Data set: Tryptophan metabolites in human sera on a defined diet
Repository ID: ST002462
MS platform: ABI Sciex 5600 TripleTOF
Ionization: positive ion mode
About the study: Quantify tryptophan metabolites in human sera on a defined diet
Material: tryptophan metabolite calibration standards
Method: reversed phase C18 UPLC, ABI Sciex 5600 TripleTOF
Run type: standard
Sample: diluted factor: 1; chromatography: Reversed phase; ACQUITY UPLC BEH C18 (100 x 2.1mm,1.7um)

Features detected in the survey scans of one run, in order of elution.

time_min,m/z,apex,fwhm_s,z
11.54,108.971,1.3e2,21,-
11.54,367.346,1.3e2,18,-
11.54,165.108,1.2e2,30,-
11.54,110.070,1.2e2,55,-
11.54,155.124,1.1e2,39,-
11.54,151.091,1.1e2,34,-
11.54,311.186,1.1e2,76,-
11.54,239.266,9.8e1,78,-
11.54,265.174,9.2e1,18,-
11.54,98.068,9.1e1,21,-
11.54,115.951,8.8e1,46,-
11.54,116.081,8.4e1,46,-
11.54,127.985,8.4e1,32,-
11.54,76.938,6.8e1,9,-
11.54,246.894,6.7e1,18,-
11.54,111.127,5.2e1,16,-
11.62,109.074,5.9e1,18,-
11.65,103.965,1.9e2,124,-
11.65,176.993,9.9e1,51,-
11.65,99.053,7.6e1,44,-
11.65,91.018,7.0e1,21,-
11.65,122.093,6.8e1,23,-
11.65,77.946,6.7e1,34,-
11.65,141.085,5.4e1,34,-
11.65,102.137,5.1e1,28,-
11.65,107.059,4.7e1,32,-
11.69,137.074,1.5e2,7,-
11.73,266.184,1.8e2,18,-
11.73,178.142,7.3e1,16,-
11.73,88.083,5.7e1,30,-
11.73,59.934,3.3e1,23,-
11.77,147.129,2.1e2,28,-
11.77,87.947,1.5e2,32,-
11.85,183.094,2.1e2,18,-
11.85,234.119,1.8e2,16,-
11.85,127.974,1.8e2,44,-
11.85,218.137,1.7e2,18,-
11.85,193.105,1.7e2,14,-
11.85,223.195,1.5e2,41,-
11.85,241.133,1.4e2,9,-
11.85,165.082,1.3e2,41,-
11.85,229.168,1.3e2,37,-
11.85,220.137,1.3e2,16,-
11.85,115.086,1.1e2,23,-
11.85,169.141,1.1e2,21,-
11.85,253.137,9.4e1,64,-
11.85,249.143,9.3e1,11,-
11.85,105.964,9.3e1,25,-
11.85,133.116,9.0e1,23,-
11.85,245.133,8.8e1,18,-
11.85,104.080,7.2e1,85,-
11.85,314.188,6.6e1,14,-
11.85,249.214,5.1e1,23,-
11.88,97.977,2.0e2,16,-
11.88,109.111,1.7e2,32,-
11.88,144.116,8.9e1,28,-
11.88,167.087,7.5e1,16,-
11.88,186.134,6.2e1,18,-
11.88,72.086,5.7e1,44,-
11.92,155.017,2.3e2,11,-
11.92,213.134,1.5e2,18,-
11.92,170.113,1.3e2,16,-
11.92,171.100,1.1e2,14,-
11.92,83.092,8.7e1,11,-
11.92,153.070,5.7e1,14,-
11.96,188.076,1.5e2,34,-
11.96,179.127,1.3e2,46,-
11.96,157.101,1.2e2,83,-
12.00,277.176,2.2e2,18,-
12.00,183.122,1.9e2,18,-
12.00,301.185,1.7e2,32,-
12.00,245.909,1.4e2,32,-
12.00,275.194,1.2e2,25,-
12.00,315.214,1.2e2,32,-
12.00,186.243,1.1e2,67,-
12.00,249.175,1.1e2,18,-
12.00,93.078,9.6e1,51,-
12.00,143.949,7.5e1,18,-
12.08,174.101,1.8e2,21,-
12.08,191.127,1.3e2,25,-
12.08,295.186,1.2e2,23,-
12.08,181.142,9.7e1,21,-
12.08,207.198,9.1e1,44,-
12.08,199.192,8.7e1,76,-
12.08,172.189,8.3e1,14,-
12.08,124.053,6.8e1,30,-
12.08,321.206,6.8e1,14,-
12.08,113.117,6.8e1,11,-
12.08,100.121,6.6e1,76,-
12.11,193.144,2.1e2,51,-
12.11,261.143,1.1e2,18,-
12.11,206.115,8.7e1,16,-
12.11,134.086,7.6e1,25,-
12.11,119.099,7.2e1,30,-
12.15,153.107,1.6e2,18,-
12.15,267.152,1.3e2,25,-
12.15,116.982,1.0e2,48,-
12.15,130.099,8.7e1,74,-
12.15,121.978,6.7e1,14,-
12.19,125.978,1.6e2,85,-
